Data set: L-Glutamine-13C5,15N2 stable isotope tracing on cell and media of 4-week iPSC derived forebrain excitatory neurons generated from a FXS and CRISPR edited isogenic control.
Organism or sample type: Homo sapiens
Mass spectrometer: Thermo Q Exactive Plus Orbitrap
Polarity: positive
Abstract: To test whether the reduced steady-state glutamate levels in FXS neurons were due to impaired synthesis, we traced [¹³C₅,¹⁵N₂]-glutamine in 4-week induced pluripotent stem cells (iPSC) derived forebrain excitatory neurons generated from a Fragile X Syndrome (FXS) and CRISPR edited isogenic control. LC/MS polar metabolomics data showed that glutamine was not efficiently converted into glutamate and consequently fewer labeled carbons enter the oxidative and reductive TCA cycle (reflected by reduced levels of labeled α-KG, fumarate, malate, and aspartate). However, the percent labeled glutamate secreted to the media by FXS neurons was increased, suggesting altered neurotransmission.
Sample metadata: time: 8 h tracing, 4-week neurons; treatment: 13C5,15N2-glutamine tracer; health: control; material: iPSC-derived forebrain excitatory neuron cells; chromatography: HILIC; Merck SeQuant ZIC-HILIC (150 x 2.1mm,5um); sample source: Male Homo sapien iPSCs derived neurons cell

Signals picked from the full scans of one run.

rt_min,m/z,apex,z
2.19,163.112,8.2e4,-
2.21,438.169,5.7e5,1
2.21,189.069,5.5e5,-
2.21,142.032,4.7e5,-
2.21,161.042,4.1e5,-
2.21,761.222,3.3e5,1
2.21,386.275,2.9e5,-
2.21,422.174,2.6e5,-
2.21,713.168,2.5e5,-
2.21,688.202,2.3e5,-
2.21,505.211,2.1e5,-
2.21,161.040,1.9e5,-
2.21,366.148,1.9e5,-
2.21,169.086,1.7e5,-
2.21,460.312,1.7e5,-
2.21,111.081,1.6e5,-
2.21,177.068,1.5e5,-
2.21,735.150,1.2e5,-
2.21,155.107,1.2e5,-
2.21,83.776,1.1e5,-
2.21,336.202,1.1e5,-
2.21,139.112,9.5e4,-
2.21,107.086,9.1e4,-
2.21,179.107,8.8e4,-
2.21,590.158,8.1e4,-
2.21,395.044,7.7e4,-
2.23,123.081,4.9e5,-
2.23,416.285,2.6e5,-
2.23,97.065,2.4e5,-
2.23,95.086,2.0e5,-
2.23,121.101,1.7e5,-
2.23,214.144,1.6e5,-
2.23,115.076,1.3e5,-
2.23,445.186,1.3e5,-
2.23,229.144,9.7e4,-
2.23,159.157,8.6e4,-
2.23,285.181,6.9e4,-
2.26,833.241,4.6e5,1
2.26,379.070,4.1e5,-
2.26,101.060,1.3e5,-
2.26,434.210,1.3e5,-
2.26,490.244,1.1e5,-
2.26,246.170,9.9e4,-
2.26,170.096,8.9e4,-
2.26,154.123,7.4e4,-
2.26,200.165,7.0e4,-
2.26,531.408,6.7e4,-
2.26,326.280,6.0e4,-
2.28,360.201,5.8e5,1
2.28,372.259,3.7e5,1
2.28,906.259,2.9e5,-
2.28,328.233,2.0e5,-
2.28,402.270,1.8e5,-
2.28,352.233,1.6e5,-
2.28,353.048,1.3e5,-
2.28,183.102,1.2e5,-
2.28,365.207,9.1e4,-
2.28,446.296,9.0e4,-
2.28,355.233,7.3e4,-
2.28,689.200,6.8e4,-
2.31,331.109,1.7e5,-
2.31,311.206,1.4e5,-
2.31,476.306,1.1e5,-
2.31,369.428,6.9e4,-
2.31,180.138,6.2e4,-
2.33,358.243,3.3e5,-
2.33,266.173,2.3e5,-
2.33,289.248,1.9e5,-
2.33,432.280,1.6e5,-
2.33,198.185,1.5e5,-
2.33,209.138,1.2e5,-
2.33,208.170,1.1e5,-
2.33,149.096,5.7e4,-
2.33,131.082,5.7e4,-
2.35,832.240,6.0e5,-
2.35,388.254,3.0e5,-
2.35,193.144,2.8e5,-
2.35,273.091,1.6e5,-
2.35,180.175,1.2e5,-
2.35,190.090,1.0e5,-
2.35,224.128,6.0e4,-
2.35,186.149,5.5e4,-
2.38,462.212,6.0e5,1
2.38,165.031,4.6e5,-
2.38,417.154,3.8e5,1
2.38,314.217,3.3e5,-
2.38,434.181,2.5e5,-
2.38,297.191,2.0e5,-
2.38,309.147,1.9e5,-
2.38,187.144,1.6e5,-
2.38,439.136,1.6e5,-
2.38,200.128,1.6e5,-
2.38,206.058,1.5e5,-
2.38,408.160,1.4e5,-
2.38,251.139,1.3e5,-
2.38,182.058,1.3e5,-
2.38,455.110,8.7e4,-
2.38,117.091,7.3e4,-
2.38,343.296,6.3e4,-
2.38,164.093,4.7e4,-
2.40,344.228,3.8e5,-
2.40,253.165,1.3e5,-
2.40,285.124,9.8e4,-
2.40,269.099,5.5e4,-
2.43,186.113,4.6e5,-
2.43,212.165,2.5e5,-
2.43,317.150,1.5e5,-
2.43,230.175,1.4e5,-
2.45,184.061,6.1e5,-
2.45,300.202,6.1e5,-
2.45,180.102,6.0e5,-
2.45,265.129,5.6e5,-
2.45,283.175,4.5e5,-
2.45,190.050,2.8e5,-
2.45,396.159,1.3e5,-
2.45,274.165,1.1e5,-
2.45,210.113,8.3e4,-
2.47,528.180,6.9e5,1
2.47,240.123,6.8e5,-
2.47,261.069,5.0e5,-
2.47,402.212,4.4e5,-
2.47,478.162,3.5e5,-
2.47,550.162,3.4e5,-
2.47,274.107,3.3e5,-
2.47,360.134,3.2e5,-
2.47,340.259,2.9e5,-
2.47,611.160,2.9e5,-
2.47,500.185,2.7e5,-
2.47,460.218,2.7e5,-
2.47,256.175,2.6e5,-
2.47,232.097,2.3e5,-
2.47,174.149,2.2e5,-
2.47,198.149,1.9e5,-
2.47,279.134,1.8e5,-
2.47,453.343,1.6e5,-
2.47,140.107,1.1e5,-
2.47,204.123,1.1e5,-
2.47,184.133,1.0e5,-
2.47,216.159,1.0e5,-
2.47,230.139,7.1e4,-
2.50,283.165,5.5e5,-
2.50,198.113,5.1e5,-
2.50,497.159,2.6e5,1
2.50,282.114,2.2e5,-
2.50,142.123,2.1e5,-
2.50,126.092,1.9e5,-
2.50,452.185,1.9e5,-
2.50,224.111,1.8e5,-
2.50,145.076,1.7e5,-
2.50,201.160,1.4e5,-
2.50,154.086,1.2e5,-
2.50,133.086,1.1e5,-
2.50,83.086,9.8e4,-
2.50,208.097,8.8e4,-
2.50,541.165,7.5e4,-
2.50,183.113,7.5e4,-
2.50,91.095,7.3e4,-
2.52,188.128,3.3e5,-
2.52,190.107,2.7e5,-
2.52,115.095,2.4e5,-
2.52,748.239,2.2e5,-
2.52,158.118,1.9e5,-
2.52,758.258,1.8e5,-
2.52,617.169,1.6e5,-
2.52,212.091,1.3e5,-
2.52,272.186,1.2e5,-
2.52,112.076,1.2e5,-
2.52,229.118,1.1e5,-
2.52,330.191,9.5e4,-
2.52,182.118,6.9e4,-
2.52,212.085,6.8e4,-
2.52,173.092,5.3e4,-
2.52,232.118,5.2e4,-
2.55,306.124,2.4e5,-
2.55,274.128,6.9e4,-
2.55,120.066,6.4e4,-
2.55,173.071,6.3e4,-
2.57,267.174,3.8e5,-
2.60,194.081,3.6e5,-
2.60,144.048,1.3e5,-
2.60,328.296,8.4e4,-
2.60,134.118,7.3e4,-
2.60,168.102,7.1e4,-
2.60,194.037,6.7e4,-
2.62,400.101,5.7e5,1
2.62,251.160,2.7e5,-
2.62,160.068,1.4e5,-
2.62,265.112,8.4e4,-
2.62,162.103,5.5e4,-
2.64,907.260,2.6e5,-
2.64,559.134,2.4e5,1
2.64,130.065,1.2e5,-
2.64,142.061,1.0e5,-
2.64,214.099,9.0e4,-
2.64,172.170,8.0e4,-
2.64,90.055,7.4e4,-
2.67,181.026,4.8e5,-
2.67,210.076,1.3e5,-
2.67,122.060,1.3e5,-
2.67,132.081,8.9e4,-
